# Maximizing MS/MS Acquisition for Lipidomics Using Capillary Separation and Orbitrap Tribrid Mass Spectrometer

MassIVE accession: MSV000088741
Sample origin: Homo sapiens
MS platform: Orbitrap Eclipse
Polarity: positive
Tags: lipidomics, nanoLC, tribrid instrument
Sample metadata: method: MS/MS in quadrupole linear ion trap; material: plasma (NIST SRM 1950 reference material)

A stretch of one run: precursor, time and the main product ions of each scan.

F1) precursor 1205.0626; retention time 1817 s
(617.6301 999)
(610.5370 539)
(617.2640 215)
(184.1240 67)
(85.9631 60)
(774.6931 58)
(312.3230 51)
(618.0340 48)
(630.6950 48)
(794.0440 48)
(521.8710 44)
(609.9971 40)
(1090.0710 39)
(807.8650 35)
(975.2390 30)
(782.6190 30)
(780.7460 29)
(523.2150 29)
(810.6750 29)
(517.9450 28)
(759.8290 27)
(593.9980 27)

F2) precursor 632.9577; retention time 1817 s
(424.8070 999)
(551.0090 996)
(265.2711 901)
(508.9171 845)
(264.1020 805)
(466.8930 725)
(382.6690 649)
(354.7461 417)
(266.1270 318)
(524.3940 301)
(523.8720 273)
(425.6920 267)
(614.7131 218)
(396.8460 215)
(439.8150 202)
(282.2560 199)
(250.2110 195)
(383.7860 179)
(283.2560 177)
(397.8080 163)
(480.8751 158)
(253.2741 145)

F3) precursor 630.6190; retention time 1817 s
(264.2220 999)
(282.3240 150)
(630.6180 120)
(252.2770 93)
(612.6901 44)

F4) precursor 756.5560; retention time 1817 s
(184.0020 999)
(185.0311 295)
(186.0871 114)
(570.5891 63)
(86.0721 35)

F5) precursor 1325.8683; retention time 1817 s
(264.2201 999)
(618.6611 420)
(1104.9510 171)
(168.1081 140)
(619.5150 136)
(995.8910 107)
(358.0461 99)
(780.8570 97)
(673.7270 97)
(125.9521 91)
(282.3180 90)
(623.6760 87)
(481.7220 86)
(810.4610 85)
(600.8751 81)
(204.1491 73)
(888.9950 69)
(589.1950 68)
(871.4720 68)
(602.7400 65)
(528.6180 65)
(211.2560 65)

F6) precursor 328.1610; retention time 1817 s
(238.9830 999)
(221.0450 824)
(224.9491 400)
(99.0080 157)
(57.0250 96)
(154.0060 80)
(91.0650 74)
(233.9350 73)
(72.9580 71)
(251.9381 63)
(310.0830 51)
(85.0230 46)
(68.9210 46)
(229.1251 40)
(144.9720 37)
(243.9510 37)
(268.1280 34)
(71.0490 32)
(153.2010 32)
(174.9491 31)
(227.2020 28)
(81.1040 26)

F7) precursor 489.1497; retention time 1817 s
(411.1400 999)
(400.9530 989)
(104.9900 947)
(123.0670 818)
(418.9330 766)
(119.1230 505)
(377.4260 333)
(433.3240 312)
(95.0060 295)
(149.0250 288)
(471.4110 245)
(73.9340 220)
(239.0761 203)
(377.0030 201)
(225.0511 164)
(429.3430 159)
(158.0251 157)
(119.8440 137)
(320.0610 118)
(355.2650 111)
(419.2530 110)
(470.9691 109)

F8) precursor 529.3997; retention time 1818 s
(184.1070 999)
(104.1161 621)
(529.4061 540)
(511.3970 172)
(86.0700 40)
(258.1241 26)

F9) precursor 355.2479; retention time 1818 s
(284.9190 999)
(91.0591 729)
(73.0080 669)
(57.0210 256)
(268.9800 201)
(249.2200 175)
(267.2130 122)
(95.0240 71)
(165.0880 66)
(123.0360 63)
(337.2241 61)
(149.0330 61)
(277.1660 58)
(221.1931 55)
(109.0590 54)
(70.9991 51)
(97.0751 50)
(85.0650 50)
(69.0020 50)
(339.0670 44)
(67.0050 44)
(151.0960 43)

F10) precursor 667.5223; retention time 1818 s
(611.5720 999)
(555.4291 760)
(499.3880 106)
(543.4410 69)
(649.6700 67)
(471.4490 59)
(401.2470 55)
(443.2960 54)
(300.3440 46)
(429.3270 35)
(457.3750 31)
(345.3831 26)
(111.1131 25)
(485.4200 23)
(556.1100 23)

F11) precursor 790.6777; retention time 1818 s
(184.1150 999)
(185.0970 262)
(186.0840 149)
(86.0391 49)
(731.5311 22)

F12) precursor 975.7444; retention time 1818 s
(265.3250 999)
(264.2340 846)
(266.2491 403)
(633.6561 270)
(631.6530 243)
(632.6690 196)
(957.8620 88)
(613.6690 84)
(283.3410 81)
(614.7170 65)
(264.9380 62)
(615.5651 60)
(253.1001 59)
(283.0320 55)
(601.8110 54)
(630.5970 47)
(603.5301 44)
(630.9180 43)
(254.1901 42)
(617.5491 37)
(283.9700 35)
(358.7450 35)

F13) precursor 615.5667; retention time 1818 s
(580.5400 999)
(383.8430 249)
(425.8090 204)
(315.3650 174)
(314.3050 171)
(341.3360 159)
(467.8980 153)
(578.5350 111)
(340.1841 111)
(342.3260 97)
(509.8651 95)
(552.0410 94)
(95.0680 81)
(316.2120 79)
(398.8581 74)
(355.9561 69)
(482.8170 67)
(81.0571 66)
(266.3011 65)
(339.2510 63)
(97.1360 55)
(400.1291 53)

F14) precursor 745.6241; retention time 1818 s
(184.0020 999)
(185.0300 154)
(604.6400 111)
(621.5040 82)
(146.9650 25)

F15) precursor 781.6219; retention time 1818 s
(598.5930 999)
(184.1040 869)
(722.5920 610)
(146.9440 372)
(781.6251 361)
(362.3040 300)
(361.2760 273)
(576.5391 220)
(420.3760 186)
(86.0900 173)
(185.0750 155)
(421.3400 152)
(597.5590 91)
(95.0910 72)
(203.1800 63)
(81.0731 56)
(119.0511 53)
(97.0440 53)
(93.0090 52)
(323.3850 49)
(269.2080 47)
(91.0270 43)

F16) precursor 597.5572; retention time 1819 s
(312.2560 999)
(579.5980 623)
(340.3311 136)
(313.1900 133)
(314.2440 121)
(315.2250 103)
(541.3970 101)
(341.3140 92)
(330.2370 88)
(95.1101 56)
(580.0521 55)
(325.6981 54)
(85.1000 52)
(68.9470 48)
(83.0200 46)
(81.0640 43)
(595.7090 43)
(97.0790 41)
(135.1200 39)
(204.8730 38)
(70.9121 37)
(284.0110 34)

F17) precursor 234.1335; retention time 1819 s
(173.0500 999)
(217.0860 847)
(155.0190 693)
(111.0621 527)
(44.9130 192)
(54.9870 148)
(56.9831 147)
(199.0971 130)
(83.1040 128)
(101.0450 106)
(71.0460 104)
(99.0830 64)
(205.9041 54)
(121.9600 53)
(135.1280 50)
(117.0610 49)
(128.9590 47)
(177.8571 33)
(179.1440 32)
(161.1200 31)
(146.0790 28)
(119.0440 27)

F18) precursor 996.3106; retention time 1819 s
(355.1240 999)
(359.0370 575)
(285.0860 401)
(429.1320 205)
(299.1590 174)
(371.1230 124)
(298.7901 123)
(166.9770 74)
(223.1171 71)
(340.9890 70)
(281.0910 59)
(415.0771 56)
(149.0780 54)
(343.1100 45)
(354.6950 37)
(225.0950 36)
(268.8271 36)
(284.7501 30)
(91.1240 27)
(324.9491 23)
(445.0880 21)
(365.2110 21)

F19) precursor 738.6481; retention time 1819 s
(184.0320 999)
(185.0461 220)
(599.5320 124)
(186.0040 93)
(313.3100 56)
(86.0450 44)
(681.3850 33)
(146.8471 33)
(124.9651 25)

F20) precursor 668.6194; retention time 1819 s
(74.1061 999)
(668.6221 378)
(612.4970 299)
(556.4520 210)
(100.0670 91)
(650.6570 50)
(577.7050 42)
(555.4481 33)
(500.3060 29)
(611.4720 28)
(570.7271 24)
(499.3640 22)
(83.1080 22)
(313.1610 22)

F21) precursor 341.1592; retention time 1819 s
(72.9810 999)
(91.0530 998)
(99.0320 658)
(57.0021 490)
(324.9861 445)
(95.0850 286)
(85.0910 250)
(69.0811 182)
(83.0711 180)
(109.0580 153)
(54.9080 151)
(81.0350 127)
(67.0140 95)
(285.2791 92)
(137.0771 73)
(111.0381 72)
(122.9920 67)
(89.0631 62)
(92.9010 51)
(121.0710 50)
(131.0680 39)
(84.0400 38)

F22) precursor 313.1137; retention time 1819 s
(91.0930 999)
(57.0580 529)
(149.0161 468)
(71.0781 266)
(85.1190 174)
(95.1151 167)
(81.0761 101)
(109.1480 95)
(83.0891 92)
(257.2390 77)
(97.1021 60)
(67.0210 45)
(123.1220 42)
(55.0381 40)
(239.2041 29)
(225.0730 26)
(103.1140 25)
(99.0270 23)
(89.0831 22)

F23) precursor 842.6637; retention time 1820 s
(184.0551 999)
(185.0190 244)
(86.0431 85)
(661.5380 63)
(785.7140 58)
(186.0010 56)
(264.2870 32)
(124.9830 28)
(664.5991 24)
(606.5110 22)

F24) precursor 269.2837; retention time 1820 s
(99.1001 999)
(54.8941 382)
(56.9691 218)
(69.0020 126)
(83.0161 113)
(213.1040 111)
(70.9970 92)
(94.9871 89)
(109.1100 82)
(125.0600 71)
(97.0540 71)
(85.0840 66)
(81.0790 66)
(195.0911 57)
(251.1980 50)
(121.0400 48)
(185.1090 46)
(152.9951 45)
(209.1521 43)
(135.1120 43)
(139.1020 37)
(163.1310 35)

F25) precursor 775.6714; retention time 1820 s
(184.0990 999)
(184.9610 179)
(593.5491 155)
(146.9440 83)
(717.5991 80)
(571.6340 64)
(86.1141 60)
(652.5660 24)
(186.0121 23)

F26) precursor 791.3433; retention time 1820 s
(183.9991 999)
(264.3130 162)
(315.3560 158)
(314.3300 85)
(775.3350 47)
(651.6660 42)
(86.1100 37)
(733.5570 32)
(185.1400 28)
(186.0200 24)
(775.6830 23)

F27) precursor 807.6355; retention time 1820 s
(184.0311 999)
(624.5850 176)
(185.0580 132)
(748.5881 92)
(146.9700 35)

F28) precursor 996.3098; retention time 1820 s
(355.0310 999)
(358.9911 543)
(357.1030 477)
(299.0990 451)
(284.9760 431)
(356.0320 385)
(360.0031 247)
(361.0150 238)
(429.1030 190)
(371.1861 186)
(373.1850 159)
(430.9911 130)
(167.0010 127)
(286.9430 126)
(340.9950 123)
(300.0430 110)
(225.0480 105)
(148.9450 98)
(286.1530 86)
(268.9240 86)
(223.2280 83)
(239.1230 82)

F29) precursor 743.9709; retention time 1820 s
(184.0620 999)
(538.8760 660)
(620.8561 490)
(496.9060 441)
(511.7151 320)
(454.7100 300)
(412.6730 200)
(455.0570 191)
(578.7900 130)
(525.9761 123)
(512.1620 119)
(400.0100 116)
(359.1151 109)
(469.5731 99)
(427.7510 99)
(470.4431 98)
(701.9091 92)
(471.0510 83)
(490.1060 82)
(185.0550 81)
(514.6880 76)
(441.7930 76)

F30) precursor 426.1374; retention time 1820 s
(228.9030 999)
(271.0981 501)
(356.1411 287)
(383.8000 212)
(101.0930 174)
(348.8790 165)
(85.0290 129)
(349.2560 117)
(99.1021 108)
(110.9870 99)
(95.0830 73)
(57.0890 71)
(289.0660 69)
(66.9881 66)
(70.9980 63)
(231.0280 61)
(408.3711 60)
(384.7761 53)
(356.6811 49)
(276.9240 48)
(320.1540 45)
(326.0911 44)

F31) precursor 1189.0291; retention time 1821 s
(619.5320 999)
(618.6220 233)
(594.6530 202)
(593.5310 196)
(736.2950 143)
(981.5900 124)
(591.7111 107)
(85.9501 105)
(122.9131 82)
(731.4241 72)
(620.5130 68)
(639.7290 58)
(1160.9561 58)
(823.7520 57)
(611.4130 52)
(264.2110 50)
(753.2710 48)
(592.4490 44)
(482.2420 40)
(524.3760 39)
(483.2100 39)
(608.2750 38)

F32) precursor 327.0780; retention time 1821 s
(239.0441 999)
(221.0871 880)
(98.9710 456)
(225.1290 272)
(56.9991 234)
(234.0150 155)
(224.7650 149)
(91.0580 147)
(233.0500 114)
(153.0050 90)
(154.0600 67)
(310.1591 54)
(268.1920 54)
(69.0230 49)
(175.0030 44)
(251.9670 44)
(70.9360 42)
(102.0631 40)
(97.1190 40)
(144.9970 39)
(228.9360 37)
(226.7860 37)

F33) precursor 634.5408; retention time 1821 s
(634.5410 999)
(337.4170 531)
(262.2931 364)
(426.7050 338)
(510.9020 205)
(337.0480 200)
(616.5060 195)
(599.5380 183)
(335.2740 182)
(81.0350 180)
(552.9921 159)
(441.8070 147)
(339.3300 130)
(440.7970 126)
(280.1411 122)
(133.0751 117)
(411.1271 107)
(384.8201 97)
(183.9790 97)
(95.0020 91)
(578.5381 90)
(67.0020 89)

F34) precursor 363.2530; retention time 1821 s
(149.0051 999)
(56.9911 341)
(251.0600 191)
(70.9581 49)
(123.0700 40)
(307.2670 36)
(306.9060 32)
(151.1281 27)
(82.9740 26)
(94.9861 25)
(195.0740 24)
(156.0891 23)
(201.9300 22)
(166.8530 21)
(89.1020 21)
(153.1921 21)
(135.1270 21)
(285.1250 21)

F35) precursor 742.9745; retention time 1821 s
(184.0580 999)
(537.8550 252)
(619.8660 223)
(510.9171 84)
(411.7231 78)
(453.9001 55)
(468.6820 47)
(502.2730 44)
(86.0370 44)
(426.9910 32)
(551.6180 31)
(524.8521 31)
(95.0410 29)
(700.2921 28)
(469.4680 28)
(496.0760 28)
(451.7150 24)
(184.9781 23)
(412.0811 23)
(495.5890 22)
(482.8551 21)
(509.8271 20)

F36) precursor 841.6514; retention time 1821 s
(184.0661 999)
(185.0791 170)
(186.0220 45)
(86.1050 44)
(658.3750 40)
(782.5360 34)
(658.6950 31)
(146.8890 24)

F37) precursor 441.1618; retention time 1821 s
(99.0731 999)
(352.0920 410)
(381.3330 189)
(159.0330 123)
(385.1450 99)
(329.1180 98)
(356.7220 95)
(56.9580 93)
(109.0270 91)
(315.0850 90)
(265.2850 84)
(370.8750 76)
(181.0691 64)
(71.0610 60)
(111.0390 60)
(83.0730 60)
(247.1671 54)
(203.0810 47)
(341.2810 45)
(149.1370 42)
(134.9830 42)
(84.9330 41)

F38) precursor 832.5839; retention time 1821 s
(184.1380 999)
(649.5970 815)
(773.6171 273)
(147.0060 168)
(354.9550 84)
(627.6100 72)
(650.1750 55)
(361.2780 46)
(185.0200 44)
(489.2020 26)
(472.3420 24)
(124.9921 23)
(773.1981 20)
(239.0170 20)

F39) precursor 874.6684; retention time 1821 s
(184.0950 999)
(314.2961 250)
(815.6370 140)
(691.6980 109)
(85.9930 68)
(146.9610 52)
(104.1010 35)
(125.0471 28)
(669.4351 28)
(669.7650 25)

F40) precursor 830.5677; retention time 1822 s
(184.0930 999)
(647.5950 498)
(314.3021 496)
(771.5360 165)
(86.0701 116)
(185.0580 107)
(146.9341 92)
(625.5660 61)
(570.4580 34)
(650.6910 28)
(125.0270 23)

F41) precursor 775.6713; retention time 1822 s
(184.0130 999)
(185.0080 268)
(186.1001 110)
(594.5460 95)
(718.5430 71)
(146.9760 71)
(86.1021 69)
(653.5960 57)
(593.6431 39)
(386.3781 26)
(512.8530 23)
(124.9680 20)

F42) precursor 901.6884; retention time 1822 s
(184.0940 999)
(185.0530 123)
(86.0450 67)

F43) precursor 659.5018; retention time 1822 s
(183.9790 999)
(659.4951 711)
(184.9971 308)
(591.5760 195)
(80.9950 136)
(498.2740 130)
(598.1650 118)
(109.0630 99)
(88.9720 78)
(271.0481 76)
(282.1651 73)
(84.0920 73)
(535.7080 73)
(414.4040 72)
(165.0760 71)
(339.1270 70)
(599.4130 68)
(505.0450 67)
(601.7660 66)
(244.1581 65)
(97.0560 65)
(405.1950 63)

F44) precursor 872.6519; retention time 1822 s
(813.6130 999)
(184.1340 653)
(689.6570 511)
(86.0611 224)
(146.9790 174)
(428.1790 78)
(667.5521 71)
(599.5031 47)
(81.0050 45)
(103.9740 41)
(814.1740 38)
(106.9551 34)
(690.3800 31)
(83.0680 30)
(93.0600 29)
(264.1011 27)
(94.9980 26)
(544.2831 24)
(689.1620 23)
(185.0500 23)
(427.1830 23)
(282.1090 22)

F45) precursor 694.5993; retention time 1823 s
(74.0711 999)
(100.1240 280)
(552.9720 223)
(384.7820 78)
(510.9601 77)
(525.8110 72)
(468.8260 66)
(592.5500 62)
(426.7570 51)
(584.9711 49)
(483.9430 46)
(607.2720 42)
(83.0800 37)
(570.3911 36)
(603.4440 34)
(526.1531 33)
(551.3930 31)
(588.8491 29)
(339.2630 27)
(427.0610 27)
(570.8570 25)
(552.5651 24)

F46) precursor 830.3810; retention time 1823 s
(184.0950 999)
(647.5900 452)
(314.3051 390)
(86.1050 128)
(771.4510 118)
(146.9050 108)
(185.1581 88)
(625.5880 42)
(570.5500 39)
(650.6670 33)
(124.9850 31)
(363.0581 31)
(771.9020 30)
(419.2450 23)

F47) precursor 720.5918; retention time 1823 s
(184.0040 999)
(597.5100 323)
(146.8640 219)
(185.1190 178)
(575.5240 61)
(100.0840 39)
(85.9921 31)
(619.5390 28)
(125.0361 21)

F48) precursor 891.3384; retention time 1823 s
(314.2960 999)
(806.5961 271)
(184.0990 227)
(86.1180 196)
(747.4590 165)
(874.3550 157)
(623.3290 129)
(607.4391 98)
(631.4221 86)
(833.6190 78)
(305.8690 75)
(503.3051 64)
(146.8420 60)
(555.4330 59)
(781.0900 55)
(313.8391 53)
(747.7890 47)
(753.1040 46)
(566.6060 46)
(102.0660 45)
(754.4030 45)
(606.7061 45)

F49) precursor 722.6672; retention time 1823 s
(598.5320 999)
(183.9290 949)
(146.9190 495)
(184.9580 384)
(576.5830 165)
(84.9750 137)
(186.0530 117)
(95.0310 99)
(85.9931 84)
(125.1050 83)
(392.4380 76)
(607.4380 74)
(137.1741 65)
(359.3350 62)
(492.3681 56)
(422.2361 55)
(509.1511 50)
(603.6680 47)
(537.3920 47)
(576.9390 47)
(263.2640 44)
(704.8281 44)

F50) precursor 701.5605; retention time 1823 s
(184.0830 999)
(239.0771 450)
(226.9730 387)
(241.0331 352)
(224.9810 302)
(300.9731 272)
(221.1181 264)
(297.0770 261)
(223.0081 245)
(240.1700 203)
(221.9890 200)
(226.0770 191)
(184.9670 174)
(371.1470 172)
(299.0450 172)
(167.0341 171)
(148.9960 135)
(295.0691 133)
(242.0500 129)
(228.0560 129)
(372.1180 122)
(339.2060 115)

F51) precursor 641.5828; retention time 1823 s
(606.5701 999)
(341.3141 538)
(340.2950 442)
(342.3150 286)
(339.2900 198)
(341.0140 64)
(95.0520 61)
(266.1740 59)
(605.7580 54)
(265.1530 53)
(607.2060 51)
(82.9570 50)
(341.7590 49)
(337.1271 47)
(121.1151 45)
(110.9900 45)
(623.2980 44)
(66.9331 44)
(135.1030 40)
(623.6530 39)
(97.1160 33)
(71.0420 32)

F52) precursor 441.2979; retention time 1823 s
(98.9840 999)
(352.1420 366)
(159.0840 68)
(381.4270 57)
(94.9630 39)
(181.1481 38)
(135.0540 34)
(385.3181 30)
(328.9730 30)
(83.0880 29)
(199.0500 27)
(109.1210 27)
(71.0820 25)
(341.3300 24)
(68.9921 24)
(153.1370 24)
(97.0520 21)

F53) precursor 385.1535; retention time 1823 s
(227.0730 999)
(225.0000 564)
(240.9991 398)
(226.0580 333)
(301.1690 329)
(223.0441 321)
(246.0010 319)
(73.0050 269)
(358.7841 233)
(148.9320 216)
(298.3510 216)
(369.2121 191)
(297.1340 180)
(98.9860 180)
(297.9950 178)
(151.0571 172)
(161.8400 166)
(257.1750 164)
(217.9800 163)
(298.9140 154)
(238.8850 154)
(162.1650 154)

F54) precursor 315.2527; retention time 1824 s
(139.0980 999)
(203.1400 884)
(56.9581 645)
(149.0350 521)
(91.0460 483)
(121.1090 467)
(70.9800 344)
(81.0981 299)
(185.0480 260)
(54.9940 233)
(97.1291 233)
(226.0981 198)
(92.0720 196)
(93.0050 185)
(85.1110 181)
(69.0630 169)
(83.0740 163)
(159.0410 161)
(57.9971 146)
(111.1410 131)
(150.0550 127)
(151.0210 126)

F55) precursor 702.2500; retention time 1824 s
(227.0410 999)
(239.0830 980)
(241.0551 976)
(225.0900 929)
(297.0551 802)
(240.1000 797)
(223.1040 774)
(301.0830 753)
(371.1341 669)
(299.0490 668)
(221.1091 638)
(184.0880 570)
(149.0410 482)
(226.0620 448)
(222.1080 442)
(300.0291 419)
(166.9081 372)
(296.1300 340)
(295.1291 330)
(298.0620 300)
(228.0210 273)
(151.0040 262)

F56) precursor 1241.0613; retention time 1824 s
(645.5450 999)
(644.5911 666)
(646.7320 550)
(617.5610 321)
(958.3930 267)
(619.1451 195)
(653.5780 166)
(536.5071 155)
(822.7950 155)
(710.2290 138)
(643.9830 128)
(903.7320 124)
(643.3550 113)
(863.2841 97)
(668.8970 88)
(147.1100 88)
(361.4390 82)
(184.0120 80)
(843.8850 72)
(619.7300 71)
(675.7770 67)
(103.1420 58)

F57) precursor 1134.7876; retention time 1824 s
(262.2420 999)
(264.3051 839)
(630.5961 478)
(612.5910 252)
(817.5930 107)
(366.6640 90)
(250.1900 87)
(1076.5131 86)
(433.0730 80)
(954.6990 73)
(792.9580 73)
(660.6301 70)
(712.2120 69)
(1014.2971 65)
(343.2420 65)
(804.6010 52)
(265.1910 51)
(686.5060 48)
(1122.2780 48)
(90.9541 47)
(85.1081 47)
(731.6650 44)

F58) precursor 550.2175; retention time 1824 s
(384.7650 999)
(426.8091 572)
(356.8290 234)
(497.2631 211)
(468.7680 206)
(240.0860 191)
(535.5020 175)
(241.0040 161)
(469.1100 150)
(510.8610 144)
(239.0360 134)
(372.0850 129)
(222.1470 118)
(268.2791 108)
(221.0640 105)
(242.0110 93)
(227.0250 90)
(441.2490 89)
(223.0391 85)
(83.0331 71)
(302.0350 66)
(71.0810 65)

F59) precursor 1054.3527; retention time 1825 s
(355.1310 999)
(359.0941 731)
(299.1010 573)
(284.8340 339)
(429.0490 258)
(285.1390 202)
(239.1631 159)
(166.8710 141)
(268.9771 133)
(148.8990 99)
(91.1290 96)
(224.8911 96)
(281.2241 91)
(294.9030 80)
(372.7000 69)
(303.0121 68)
(220.8411 64)
(415.2580 61)
(597.7001 59)
(743.9840 59)
(835.7900 59)
(414.9200 59)

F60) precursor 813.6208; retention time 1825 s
(183.9290 999)

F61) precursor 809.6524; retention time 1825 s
(184.0421 999)
(626.5970 207)
(750.5980 133)
(185.0600 132)
(86.0530 68)
(146.9411 61)
(604.6240 38)

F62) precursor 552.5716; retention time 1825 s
(534.6281 999)
(496.2830 635)
(284.3140 515)
(440.1330 337)
(384.8200 332)
(71.0800 323)
(85.1040 274)
(239.2210 270)
(286.2190 240)
(240.2041 221)
(83.0420 207)
(80.9790 188)
(426.7550 180)
(109.0431 172)
(123.1141 159)
(439.1350 125)
(69.0170 116)
(221.0880 108)
(469.0131 103)
(241.0690 98)
(222.1121 95)
(384.1360 88)

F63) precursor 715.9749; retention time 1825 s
(510.9301 999)
(426.8420 859)
(384.7770 836)
(514.8980 486)
(542.9040 418)
(441.7570 367)
(606.0360 354)
(468.7500 310)
(483.9051 296)
(578.9360 292)
(400.8740 212)
(521.7640 208)
(591.9320 180)
(469.0870 173)
(563.8680 156)
(564.6620 147)
(398.7341 128)
(184.0830 114)
(496.0800 104)
(427.3040 102)
(523.7700 88)
(522.8630 87)
